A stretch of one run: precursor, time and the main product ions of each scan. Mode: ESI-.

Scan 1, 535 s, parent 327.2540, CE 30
{"productMz": [327.256,59.014,87.009,127.041,140.851,232.097,68.884],
 "height": [100.0,54.0,24.9,20.0,16.2,15.9,15.4]}

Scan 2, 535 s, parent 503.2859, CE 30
{"productMz": [59.014,270.862,79.495,57.200],
 "height": [100.0,39.6,36.0,33.6]}

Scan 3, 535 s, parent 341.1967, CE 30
{"productMz": [59.014],
 "height": [100.0]}

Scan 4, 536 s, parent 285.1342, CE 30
{"productMz": [59.014],
 "height": [100.0]}

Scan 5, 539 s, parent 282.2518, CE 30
{"productMz": [282.252,90.520,52.289,115.903,130.535,68.779],
 "height": [100.0,8.6,7.3,7.2,6.7,6.7]}

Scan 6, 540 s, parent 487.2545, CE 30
{"productMz": [59.014,108.198,139.788,112.165,67.938,147.613],
 "height": [100.0,33.4,32.8,32.0,29.9,28.4]}

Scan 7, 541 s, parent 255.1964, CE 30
{"productMz": [255.197,224.048],
 "height": [100.0,6.0]}

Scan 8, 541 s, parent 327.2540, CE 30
{"productMz": [327.257,59.014,113.061,247.801,83.014,268.006,85.874,149.926],
 "height": [100.0,35.5,17.2,17.0,16.5,16.4,15.4,13.7]}

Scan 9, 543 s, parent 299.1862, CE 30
{"productMz": [299.189,59.014,87.009,55.954],
 "height": [100.0,78.8,74.9,27.9]}

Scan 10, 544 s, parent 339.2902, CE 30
{"productMz": [339.291,84.002],
 "height": [100.0,6.9]}

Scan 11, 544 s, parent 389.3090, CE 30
{"productMz": [59.014,87.009,50.015,96.926],
 "height": [100.0,7.1,5.8,5.1]}

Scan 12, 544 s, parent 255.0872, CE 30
{"productMz": [87.008],
 "height": [100.0]}

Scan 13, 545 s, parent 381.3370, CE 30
{"productMz": [381.335,361.016,205.914,261.982],
 "height": [100.0,16.8,14.6,14.6]}

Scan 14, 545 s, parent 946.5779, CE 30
{"productMz": [141.017,264.244,124.708,325.921],
 "height": [100.0,12.5,10.7,9.9]}

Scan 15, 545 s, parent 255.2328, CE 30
{"productMz": [255.232,87.009],
 "height": [100.0,0.6]}

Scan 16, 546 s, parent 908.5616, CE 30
{"productMz": [141.017,277.220,721.396,642.353,137.935],
 "height": [100.0,7.8,7.2,6.8,6.4]}

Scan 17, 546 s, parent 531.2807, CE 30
{"productMz": [59.014,97.066,264.085,338.822,113.061],
 "height": [100.0,66.0,54.9,53.5,47.9]}

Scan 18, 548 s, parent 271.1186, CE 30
{"productMz": [271.121,87.009,183.104,213.149],
 "height": [100.0,91.4,51.2,49.8]}

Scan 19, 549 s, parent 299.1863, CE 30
{"productMz": [299.188,59.014,87.009,99.046,135.911,237.184,113.061,64.927],
 "height": [100.0,72.3,31.8,26.3,25.7,23.7,23.7,21.4]}

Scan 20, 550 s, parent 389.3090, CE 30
{"productMz": [59.014,87.009,305.295,55.938],
 "height": [100.0,7.7,7.4,6.6]}

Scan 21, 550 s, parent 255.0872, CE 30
{"productMz": [209.153],
 "height": [100.0]}

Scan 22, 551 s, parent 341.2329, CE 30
{"productMz": [341.231,59.014,109.060],
 "height": [100.0,74.1,41.2]}

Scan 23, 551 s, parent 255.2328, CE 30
{"productMz": [255.233,87.008],
 "height": [100.0,0.8]}

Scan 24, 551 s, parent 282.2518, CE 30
{"productMz": [282.252,225.923,202.214,144.921],
 "height": [100.0,7.5,7.4,6.8]}

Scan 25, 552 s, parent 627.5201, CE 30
{"productMz": [283.027,202.114,352.907,348.836,349.357],
 "height": [100.0,83.6,83.1,80.6,72.8]}

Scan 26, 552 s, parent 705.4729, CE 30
{"productMz": [241.218,374.140,695.339,225.244,242.825,242.221],
 "height": [100.0,59.2,58.6,56.0,55.1,54.8]}

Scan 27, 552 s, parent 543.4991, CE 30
{"productMz": [59.014,495.643,316.785,101.761,153.432,204.303,90.075,63.561],
 "height": [100.0,37.5,34.4,32.0,31.5,30.8,30.3,28.0]}

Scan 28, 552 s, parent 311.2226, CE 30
{"productMz": [311.223,115.149],
 "height": [100.0,45.0]}

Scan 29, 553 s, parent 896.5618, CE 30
{"productMz": [141.017,344.773,776.372,346.380,113.025],
 "height": [100.0,7.9,7.8,6.9,6.7]}

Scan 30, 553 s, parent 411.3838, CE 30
{"productMz": [411.388,365.380,59.014,54.581,136.814,179.417],
 "height": [100.0,13.5,12.2,6.3,6.0,5.9]}

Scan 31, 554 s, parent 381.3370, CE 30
{"productMz": [381.332,155.470,85.128,91.171,77.803,62.485,89.743],
 "height": [100.0,18.5,18.0,16.4,15.9,15.7,14.4]}

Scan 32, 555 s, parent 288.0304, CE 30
{"productMz": [59.014,227.972,203.973,228.981,185.963],
 "height": [100.0,14.0,11.3,6.9,4.6]}

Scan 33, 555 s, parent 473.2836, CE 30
{"productMz": [473.282,59.014,87.009,52.587],
 "height": [100.0,27.2,8.8,7.2]}

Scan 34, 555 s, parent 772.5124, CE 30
{"productMz": [253.217,281.248,772.515,279.233,267.234,280.238,536.299,282.252,254.223,255.234,204.137,540.358],
 "height": [100.0,60.6,26.7,24.8,13.9,11.4,7.0,6.2,5.2,4.7,4.3,3.5]}

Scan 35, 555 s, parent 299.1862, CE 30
{"productMz": [299.188,87.008,59.014,57.035,113.061,69.957],
 "height": [100.0,57.9,54.8,28.6,25.2,24.8]}

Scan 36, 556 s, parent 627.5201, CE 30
{"productMz": [114.340,182.607,75.054,76.015,85.014,158.292,132.559,70.171,78.482],
 "height": [100.0,96.6,93.4,85.4,84.3,82.5,81.7,75.7,74.0]}

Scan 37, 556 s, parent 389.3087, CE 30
{"productMz": [59.014,70.843,87.009,361.473,50.769,74.117],
 "height": [100.0,7.0,6.9,6.6,5.9,5.8]}

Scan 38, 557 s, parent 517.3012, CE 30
{"productMz": [59.014,99.045,113.061,61.055,282.081],
 "height": [100.0,67.5,62.2,46.5,46.1]}

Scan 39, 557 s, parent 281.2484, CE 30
{"productMz": [281.249,151.958],
 "height": [100.0,1.6]}

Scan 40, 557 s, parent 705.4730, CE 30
{"productMz": [101.818,99.181,127.576,164.982,152.672,267.156,77.699,294.186],
 "height": [100.0,87.4,86.3,82.7,78.6,77.9,77.5,77.3]}

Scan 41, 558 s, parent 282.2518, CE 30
{"productMz": [282.252,81.035,51.911,228.107],
 "height": [100.0,7.6,7.4,7.2]}

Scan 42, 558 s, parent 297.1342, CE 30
{"productMz": [297.132,59.014,163.113,112.137],
 "height": [100.0,66.2,52.3,51.5]}

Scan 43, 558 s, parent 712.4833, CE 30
{"productMz": [276.205,275.203,359.017,642.332,343.200],
 "height": [100.0,90.1,61.0,55.3,48.9]}

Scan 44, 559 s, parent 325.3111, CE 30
{"productMz": [325.311,325.209,325.232],
 "height": [100.0,0.6,0.6]}

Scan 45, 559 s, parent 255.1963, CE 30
{"productMz": [255.197,127.164],
 "height": [100.0,6.1]}

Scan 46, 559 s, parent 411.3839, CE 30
{"productMz": [411.389,207.186,59.922,248.864],
 "height": [100.0,11.4,10.2,10.2]}

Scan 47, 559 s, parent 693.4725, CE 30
{"productMz": [121.029,621.159,199.981,262.904,150.996,112.987],
 "height": [100.0,63.9,58.1,53.4,49.6,46.2]}

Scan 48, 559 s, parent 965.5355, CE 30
{"productMz": [883.522,884.544,155.361,142.492,244.439,166.556,167.546],
 "height": [100.0,28.2,22.3,18.7,18.5,17.6,17.2]}

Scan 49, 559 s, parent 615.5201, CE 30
{"productMz": [496.422,413.677,409.823],
 "height": [100.0,97.3,90.0]}

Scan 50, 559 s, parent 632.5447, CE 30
{"productMz": [234.577,82.393],
 "height": [100.0,74.0]}

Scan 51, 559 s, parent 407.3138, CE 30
{"productMz": [325.312,407.318,59.014,116.883,100.059],
 "height": [100.0,30.9,16.6,11.3,10.3]}

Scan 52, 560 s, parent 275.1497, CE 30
{"productMz": [59.014,275.152,99.047,129.970],
 "height": [100.0,54.8,30.9,27.8]}

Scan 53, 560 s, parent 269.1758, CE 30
{"productMz": [269.177,220.163],
 "height": [100.0,54.0]}

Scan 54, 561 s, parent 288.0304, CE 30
{"productMz": [59.014,227.973,203.973,185.963],
 "height": [100.0,14.3,11.7,4.6]}

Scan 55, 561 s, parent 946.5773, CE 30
{"productMz": [141.017,119.856,108.044,763.172,142.113],
 "height": [100.0,7.6,7.6,7.6,7.2]}

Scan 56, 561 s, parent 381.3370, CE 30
{"productMz": [381.334,204.874,210.020,311.976],
 "height": [100.0,19.5,18.7,17.2]}

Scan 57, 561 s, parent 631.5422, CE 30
{"productMz": [112.108,242.329,223.397],
 "height": [100.0,90.2,85.2]}

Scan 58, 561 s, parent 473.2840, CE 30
{"productMz": [473.282,59.014,97.066,87.009,98.002],
 "height": [100.0,38.2,13.2,10.8,7.1]}

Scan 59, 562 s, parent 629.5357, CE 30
{"productMz": [191.632,171.028,499.520,301.219],
 "height": [100.0,93.9,86.9,82.2]}

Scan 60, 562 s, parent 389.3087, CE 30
{"productMz": [59.014,87.009,87.828,72.157,69.222,66.008,101.407],
 "height": [100.0,10.1,8.1,8.1,7.3,7.3,6.6]}

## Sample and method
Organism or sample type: Caenorhabditis elegans
Acquired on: Thermo Orbitrap ID-X Tribrid
Method: negative mode lipidomics, C18
Genotype: wild type
Medium: NGM plates with OP50, 51 mM NaCl
Time: day 1 adult
Material: whole worms (day 1 adults)
This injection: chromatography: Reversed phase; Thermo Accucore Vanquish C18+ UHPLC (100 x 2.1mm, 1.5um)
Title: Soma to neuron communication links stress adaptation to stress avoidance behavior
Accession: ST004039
